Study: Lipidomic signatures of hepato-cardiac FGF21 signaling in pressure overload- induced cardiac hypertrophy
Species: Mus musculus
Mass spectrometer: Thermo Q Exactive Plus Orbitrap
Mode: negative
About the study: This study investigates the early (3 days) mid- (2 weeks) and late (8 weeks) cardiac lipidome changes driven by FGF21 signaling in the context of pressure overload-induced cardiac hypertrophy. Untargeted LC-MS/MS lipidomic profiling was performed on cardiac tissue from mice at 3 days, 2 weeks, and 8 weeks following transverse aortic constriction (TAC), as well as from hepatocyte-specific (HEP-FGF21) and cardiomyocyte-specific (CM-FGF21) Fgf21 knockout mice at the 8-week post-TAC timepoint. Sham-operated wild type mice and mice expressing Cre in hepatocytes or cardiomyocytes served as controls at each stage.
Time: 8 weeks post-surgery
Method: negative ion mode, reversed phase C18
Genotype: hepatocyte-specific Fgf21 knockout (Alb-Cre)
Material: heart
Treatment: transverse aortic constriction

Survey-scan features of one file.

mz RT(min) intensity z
203.8775 14.72 2.3e5 -
161.9125 14.72 1.9e5 -
163.8392 14.72 1.9e5 -
219.8748 14.72 1.9e5 -
211.8463 14.72 1.9e5 -
165.8362 14.72 1.8e5 -
195.8544 14.72 1.8e5 -
197.8514 14.72 1.7e5 -
172.8292 14.72 1.7e5 -
168.8352 14.72 1.4e5 -
210.8456 14.72 1.4e5 -
197.8072 14.72 1.3e5 -
234.8197 14.72 1.3e5 -
239.8682 14.72 1.2e5 -
218.8773 14.72 1.2e5 -
410.1626 14.72 1.2e5 -
216.8480 14.72 1.2e5 -
153.8674 14.72 1.2e5 -
189.8606 14.72 9.8e4 -
152.8854 14.72 8.8e4 -
236.8686 14.72 8.2e4 -
199.8042 14.72 8.0e4 -
195.8101 14.72 7.0e4 -
206.8785 14.73 2.3e5 -
150.8884 14.73 2.2e5 -
213.8465 14.73 1.4e5 -
176.8568 14.73 9.8e4 -
535.0221 14.73 6.3e4 -
1419.9351 14.77 1.1e5 1
1443.9349 14.77 8.3e4 1
595.0230 14.77 6.4e4 -
513.0365 14.77 5.7e4 -
659.0362 14.77 5.7e4 -
1469.9507 14.78 3.8e5 1
431.0165 14.78 8.7e4 -
391.0026 14.78 6.8e4 -
499.0411 14.78 6.2e4 -
431.0329 14.78 6.1e4 -
174.9978 14.78 6.1e4 -
230.9882 14.81 7.1e4 -
319.0027 14.81 6.1e4 -
779.5818 14.84 1.7e5 1
701.5852 14.85 6.2e4 -
503.0160 14.85 6.1e4 -
1032.8017 14.86 5.9e4 1
210.8476 14.87 1.3e5 -
445.0322 14.87 8.6e4 -
230.9881 14.87 6.6e4 -
607.0599 14.87 6.2e4 -
381.2328 14.87 5.9e4 -
525.0193 14.88 6.7e4 -
531.0101 14.88 6.5e4 -
859.5890 14.89 2.0e5 -
763.6046 14.89 1.4e5 -
212.9974 14.89 1.0e5 -
381.0201 14.89 8.0e4 -
317.0069 14.89 7.5e4 -
212.8452 14.89 7.1e4 -
216.8480 14.89 6.9e4 -
557.0257 14.89 6.3e4 -
661.0321 14.89 6.0e4 -
623.0349 14.89 5.8e4 -
613.0312 14.89 5.7e4 -
246.8238 14.91 2.3e5 -
843.5938 14.91 1.1e5 1
245.8947 14.91 9.3e4 -
205.8771 14.91 8.0e4 -
264.9909 14.91 7.3e4 -
211.8463 14.91 6.8e4 -
509.0445 14.91 6.7e4 -
245.0043 14.91 6.5e4 -
559.0217 14.91 6.5e4 -
385.0312 14.91 6.2e4 -
543.0100 14.91 6.0e4 -
210.8480 14.92 2.5e5 -
176.8585 14.92 2.2e5 -
244.8230 14.92 1.4e5 -
214.8459 14.92 1.3e5 -
284.9971 14.92 6.6e4 -
635.0545 14.92 6.4e4 -
201.8792 14.92 6.1e4 -
330.8576 14.92 6.0e4 -
187.0967 14.92 5.9e4 -
179.8592 14.93 2.9e5 -
209.8492 14.93 2.7e5 -
182.8606 14.93 2.6e5 -
1395.9344 14.93 2.3e5 1
158.8920 14.93 2.2e5 -
182.8557 14.93 2.1e5 -
243.8993 14.93 1.9e5 -
211.8494 14.93 1.6e5 -
179.8561 14.93 1.6e5 -
214.8509 14.93 1.4e5 -
204.8783 14.93 8.6e4 -
194.9878 14.93 8.2e4 -
541.0510 14.93 7.7e4 -
587.0360 14.93 6.8e4 -
427.0214 14.93 6.5e4 -
297.0171 14.93 6.3e4 -
162.8873 14.93 6.1e4 -
